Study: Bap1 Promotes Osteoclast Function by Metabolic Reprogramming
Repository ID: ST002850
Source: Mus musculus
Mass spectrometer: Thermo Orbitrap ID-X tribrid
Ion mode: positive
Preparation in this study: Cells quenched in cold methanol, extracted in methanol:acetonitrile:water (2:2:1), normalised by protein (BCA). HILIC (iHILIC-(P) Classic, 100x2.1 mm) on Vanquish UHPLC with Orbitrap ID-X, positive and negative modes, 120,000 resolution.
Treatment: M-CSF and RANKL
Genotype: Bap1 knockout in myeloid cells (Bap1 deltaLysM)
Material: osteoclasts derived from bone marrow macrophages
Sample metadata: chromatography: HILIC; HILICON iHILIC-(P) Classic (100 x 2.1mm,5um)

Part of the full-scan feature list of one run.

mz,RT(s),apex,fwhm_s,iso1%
574.314,53,1.8e5,7,-
367.132,55,2.8e6,7,18
359.164,55,8.3e5,8,25
341.154,55,2.4e5,7,-
323.109,58,2.3e6,7,11
526.314,58,1.1e6,7,-
601.335,58,6.4e5,7,-
226.180,60,5.1e5,7,-
244.191,60,2.6e5,8,-
531.408,61,1.3e8,5,34
680.480,61,1.2e7,7,41
750.543,61,9.2e6,7,44
724.528,61,7.9e6,7,42
564.429,61,4.7e6,7,-
766.538,61,3.7e6,7,39
768.554,61,3.6e6,7,43
663.454,61,3.6e6,5,58
748.528,61,3.3e6,7,38
792.554,61,2.3e6,7,53
776.559,61,2.1e6,7,46
670.468,61,2.0e6,5,-
740.523,61,2.0e6,7,30
722.512,61,1.8e6,7,-
764.523,61,1.8e6,7,30
790.538,61,1.6e6,7,35
774.543,61,1.4e6,7,72
173.478,61,1.1e6,8,-
589.461,61,1.0e6,5,-
419.229,61,9.2e5,7,-
647.459,61,9.1e5,7,-
388.342,61,5.4e5,5,-
738.544,61,5.4e5,7,-
738.507,61,4.8e5,7,-
548.301,61,4.1e5,5,-
545.387,61,3.9e5,5,-
716.523,61,3.5e5,10,-
779.578,61,3.1e5,8,-
124.087,61,2.1e5,12,-
690.508,61,2.0e5,7,-
371.316,63,2.6e6,7,24
